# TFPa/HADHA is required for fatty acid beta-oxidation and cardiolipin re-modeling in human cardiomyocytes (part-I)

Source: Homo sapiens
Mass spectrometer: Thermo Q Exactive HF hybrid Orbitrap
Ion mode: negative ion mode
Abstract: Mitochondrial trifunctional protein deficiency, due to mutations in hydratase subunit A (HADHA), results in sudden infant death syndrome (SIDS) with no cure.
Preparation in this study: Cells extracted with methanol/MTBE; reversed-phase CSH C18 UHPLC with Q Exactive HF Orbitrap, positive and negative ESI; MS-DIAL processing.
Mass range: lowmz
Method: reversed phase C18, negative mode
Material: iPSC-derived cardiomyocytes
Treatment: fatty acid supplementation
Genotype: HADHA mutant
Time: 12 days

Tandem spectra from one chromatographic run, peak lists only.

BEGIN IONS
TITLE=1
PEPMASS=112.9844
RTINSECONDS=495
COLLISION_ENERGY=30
93.783 100
110.962 95
END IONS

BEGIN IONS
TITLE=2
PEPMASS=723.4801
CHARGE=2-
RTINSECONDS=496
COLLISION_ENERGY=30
78.958 2
152.995 10
253.217 2
279.233 100
280.237 5
305.249 2
415.226 13
592.365 2
723.489 2
1167.727 2
END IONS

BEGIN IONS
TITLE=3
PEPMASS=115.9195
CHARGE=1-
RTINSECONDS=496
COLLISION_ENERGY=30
89.013 41
99.925 19
115.920 100
END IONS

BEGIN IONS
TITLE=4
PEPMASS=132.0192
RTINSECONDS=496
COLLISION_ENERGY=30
77.013 100
91.029 45
117.265 27
125.216 27
END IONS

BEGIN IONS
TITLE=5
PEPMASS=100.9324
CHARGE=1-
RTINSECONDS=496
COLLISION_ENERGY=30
99.925 80
100.932 100
END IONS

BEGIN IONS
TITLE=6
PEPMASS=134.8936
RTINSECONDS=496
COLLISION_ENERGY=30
99.925 1
134.894 100
END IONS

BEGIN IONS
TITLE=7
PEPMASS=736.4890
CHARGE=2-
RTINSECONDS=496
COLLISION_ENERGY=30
78.958 3
152.995 14
217.574 2
279.233 100
280.237 16
305.249 31
306.252 7
415.225 13
416.229 2
441.241 3
END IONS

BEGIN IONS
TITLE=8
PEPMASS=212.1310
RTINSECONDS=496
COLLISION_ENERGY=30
92.049 30
134.027 6
136.043 23
141.001 30
146.097 46
148.112 100
156.012 23
END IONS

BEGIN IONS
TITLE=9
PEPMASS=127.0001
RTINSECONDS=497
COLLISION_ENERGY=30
78.563 100
END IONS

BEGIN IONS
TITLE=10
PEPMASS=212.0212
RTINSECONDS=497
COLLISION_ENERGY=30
92.049 29
134.027 5
136.043 22
141.000 31
146.096 40
148.112 100
156.012 20
END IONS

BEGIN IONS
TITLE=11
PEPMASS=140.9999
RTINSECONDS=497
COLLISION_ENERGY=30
80.956 100
95.012 98
END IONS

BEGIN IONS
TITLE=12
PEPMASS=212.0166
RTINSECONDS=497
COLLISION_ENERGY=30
92.049 27
136.043 21
141.000 29
146.097 40
148.112 100
156.012 18
212.014 7
END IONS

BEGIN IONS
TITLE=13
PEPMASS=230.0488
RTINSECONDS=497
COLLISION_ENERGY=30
167.096 100
184.043 86
197.819 79
221.139 82
END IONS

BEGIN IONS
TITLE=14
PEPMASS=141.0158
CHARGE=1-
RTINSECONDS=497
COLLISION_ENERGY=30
98.955 70
114.008 100
141.019 71
END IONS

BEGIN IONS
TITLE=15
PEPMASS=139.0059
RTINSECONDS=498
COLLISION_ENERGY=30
79.133 4
96.959 100
139.006 44
END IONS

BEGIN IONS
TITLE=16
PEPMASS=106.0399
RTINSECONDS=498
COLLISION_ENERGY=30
75.490 3
81.233 3
90.929 3
99.840 3
106.040 100
END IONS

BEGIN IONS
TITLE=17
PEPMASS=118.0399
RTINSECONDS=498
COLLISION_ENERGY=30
91.029 44
118.040 100
END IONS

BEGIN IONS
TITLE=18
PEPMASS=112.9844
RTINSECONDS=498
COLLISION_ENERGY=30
70.990 84
71.583 77
74.518 76
79.353 100
81.127 73
81.297 92
END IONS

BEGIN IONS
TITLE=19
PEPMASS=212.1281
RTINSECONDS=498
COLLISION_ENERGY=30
92.049 27
134.027 5
136.043 20
141.000 28
146.096 45
148.112 100
156.012 18
END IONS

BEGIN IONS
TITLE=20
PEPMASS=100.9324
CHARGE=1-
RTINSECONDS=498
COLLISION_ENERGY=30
99.925 69
100.932 100
END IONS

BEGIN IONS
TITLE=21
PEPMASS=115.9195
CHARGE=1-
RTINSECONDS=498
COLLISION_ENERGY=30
78.031 7
89.014 32
99.925 10
115.920 100
END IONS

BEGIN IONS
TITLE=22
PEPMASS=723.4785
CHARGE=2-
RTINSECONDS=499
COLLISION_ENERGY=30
78.958 2
152.995 12
215.524 7
253.217 2
279.233 100
279.268 2
280.237 2
281.247 3
283.265 7
415.226 12
END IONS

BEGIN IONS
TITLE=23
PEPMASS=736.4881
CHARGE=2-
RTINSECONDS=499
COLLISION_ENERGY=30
78.958 2
152.995 14
279.233 100
280.236 7
305.249 32
306.254 3
415.226 12
441.242 2
605.375 2
736.489 2
END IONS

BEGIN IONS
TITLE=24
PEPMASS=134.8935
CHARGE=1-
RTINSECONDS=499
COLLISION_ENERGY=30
99.925 3
134.894 100
END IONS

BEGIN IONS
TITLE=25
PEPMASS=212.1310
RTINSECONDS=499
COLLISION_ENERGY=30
92.049 27
136.043 22
141.000 32
146.097 44
148.112 100
156.012 22
END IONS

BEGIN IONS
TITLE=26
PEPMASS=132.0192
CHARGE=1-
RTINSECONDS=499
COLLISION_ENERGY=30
77.013 47
91.029 100
108.914 24
END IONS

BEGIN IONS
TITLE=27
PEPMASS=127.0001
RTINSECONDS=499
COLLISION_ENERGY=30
99.914 100
END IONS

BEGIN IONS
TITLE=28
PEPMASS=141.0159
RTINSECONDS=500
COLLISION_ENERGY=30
77.899 87
79.936 86
104.399 98
121.423 100
END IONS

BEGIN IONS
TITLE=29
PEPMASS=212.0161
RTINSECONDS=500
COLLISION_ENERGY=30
92.049 28
136.043 19
141.000 30
146.097 45
148.112 100
156.011 19
END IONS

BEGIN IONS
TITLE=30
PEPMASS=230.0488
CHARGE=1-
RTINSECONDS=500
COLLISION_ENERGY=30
104.626 47
113.220 43
146.304 45
184.044 54
211.687 50
217.970 100
END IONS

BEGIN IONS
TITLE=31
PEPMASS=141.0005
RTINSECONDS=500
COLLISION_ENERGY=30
74.452 97
79.223 100
80.673 89
94.610 86
END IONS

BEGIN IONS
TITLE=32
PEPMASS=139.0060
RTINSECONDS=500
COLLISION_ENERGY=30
96.959 100
115.102 4
130.930 3
139.006 37
END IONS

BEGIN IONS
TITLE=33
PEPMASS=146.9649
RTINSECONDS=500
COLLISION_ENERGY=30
84.109 100
100.635 97
104.175 100
END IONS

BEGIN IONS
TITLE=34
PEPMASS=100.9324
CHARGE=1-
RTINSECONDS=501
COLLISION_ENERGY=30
99.925 70
100.932 100
END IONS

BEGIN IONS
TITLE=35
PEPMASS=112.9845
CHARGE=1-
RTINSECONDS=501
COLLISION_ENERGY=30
86.185 100
95.646 94
103.423 81
END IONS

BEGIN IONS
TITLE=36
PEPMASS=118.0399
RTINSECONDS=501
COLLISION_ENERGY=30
91.029 47
100.925 14
118.040 100
END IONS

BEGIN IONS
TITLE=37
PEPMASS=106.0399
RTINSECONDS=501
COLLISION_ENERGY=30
106.040 100
END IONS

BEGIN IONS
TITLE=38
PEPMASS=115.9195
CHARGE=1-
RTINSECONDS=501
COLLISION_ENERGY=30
89.013 37
99.925 28
115.920 100
END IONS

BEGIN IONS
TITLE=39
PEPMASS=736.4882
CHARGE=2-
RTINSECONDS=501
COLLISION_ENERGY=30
152.995 15
213.972 8
253.218 2
279.207 2
279.233 100
280.236 8
305.249 30
305.286 2
415.228 13
441.240 2
END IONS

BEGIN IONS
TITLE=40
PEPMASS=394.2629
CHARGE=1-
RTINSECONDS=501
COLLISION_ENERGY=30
77.928 91
105.639 95
151.036 100
301.683 99
END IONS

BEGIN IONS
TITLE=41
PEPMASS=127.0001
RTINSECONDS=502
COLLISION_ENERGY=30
86.886 100
END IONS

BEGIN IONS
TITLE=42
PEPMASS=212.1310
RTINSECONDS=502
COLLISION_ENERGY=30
92.049 29
134.027 6
136.043 23
141.000 30
146.097 40
148.112 100
156.011 21
END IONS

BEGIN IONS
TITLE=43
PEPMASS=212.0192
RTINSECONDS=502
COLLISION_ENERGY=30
92.049 27
134.027 6
136.043 19
141.001 32
146.097 47
148.112 100
156.011 19
END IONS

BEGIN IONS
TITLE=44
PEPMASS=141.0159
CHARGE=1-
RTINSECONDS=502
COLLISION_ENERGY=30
105.111 100
114.018 78
END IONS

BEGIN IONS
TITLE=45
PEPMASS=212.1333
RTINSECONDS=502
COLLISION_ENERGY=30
92.049 29
136.043 23
141.001 28
146.097 42
148.112 100
156.012 19
212.137 8
END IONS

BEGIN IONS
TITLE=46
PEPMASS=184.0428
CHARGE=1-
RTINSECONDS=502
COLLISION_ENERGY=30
76.969 6
94.979 3
157.051 2
166.032 14
182.027 1
184.043 100
END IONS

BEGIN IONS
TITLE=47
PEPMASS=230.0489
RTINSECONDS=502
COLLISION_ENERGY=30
79.285 40
79.353 41
79.358 41
84.837 45
121.377 55
148.340 42
194.327 46
206.070 42
217.562 100
END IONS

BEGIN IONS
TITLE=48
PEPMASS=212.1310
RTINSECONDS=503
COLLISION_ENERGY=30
92.049 31
136.042 21
141.001 34
146.097 45
148.112 100
156.012 23
212.134 6
END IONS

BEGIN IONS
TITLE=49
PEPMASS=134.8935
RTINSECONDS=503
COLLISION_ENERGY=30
99.924 2
107.580 1
122.494 1
134.894 100
END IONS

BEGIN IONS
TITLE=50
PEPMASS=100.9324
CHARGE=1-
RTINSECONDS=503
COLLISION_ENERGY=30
79.902 1
83.003 1
100.932 100
END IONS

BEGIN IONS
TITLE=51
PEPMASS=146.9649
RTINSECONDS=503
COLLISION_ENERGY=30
84.679 97
93.734 100
111.314 90
END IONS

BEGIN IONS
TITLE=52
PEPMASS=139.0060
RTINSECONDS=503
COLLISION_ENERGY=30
75.242 4
87.607 5
96.959 100
116.936 4
139.006 37
END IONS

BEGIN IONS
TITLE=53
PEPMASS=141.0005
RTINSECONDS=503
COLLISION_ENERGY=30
77.052 100
116.155 100
117.849 95
END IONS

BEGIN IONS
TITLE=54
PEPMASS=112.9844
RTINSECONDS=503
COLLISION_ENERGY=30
81.538 100
END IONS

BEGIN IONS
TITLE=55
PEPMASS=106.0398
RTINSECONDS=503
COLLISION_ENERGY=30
83.110 3
87.216 3
94.590 3
101.644 3
106.040 100
END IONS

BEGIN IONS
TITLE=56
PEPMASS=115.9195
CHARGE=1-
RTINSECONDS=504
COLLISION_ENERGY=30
89.014 27
99.925 19
115.919 100
END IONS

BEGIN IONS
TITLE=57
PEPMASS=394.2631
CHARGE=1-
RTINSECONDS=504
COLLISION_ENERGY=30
119.661 79
120.869 78
168.729 96
220.372 100
233.702 69
378.620 81
END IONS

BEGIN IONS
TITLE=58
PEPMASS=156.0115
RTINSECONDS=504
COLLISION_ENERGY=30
78.972 2
79.980 2
89.884 1
92.049 41
129.044 2
156.012 100
END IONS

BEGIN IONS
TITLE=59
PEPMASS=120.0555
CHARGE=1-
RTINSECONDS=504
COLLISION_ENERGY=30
74.265 7
88.993 6
120.056 100
END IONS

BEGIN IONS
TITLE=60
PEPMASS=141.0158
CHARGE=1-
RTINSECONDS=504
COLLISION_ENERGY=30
110.710 100
END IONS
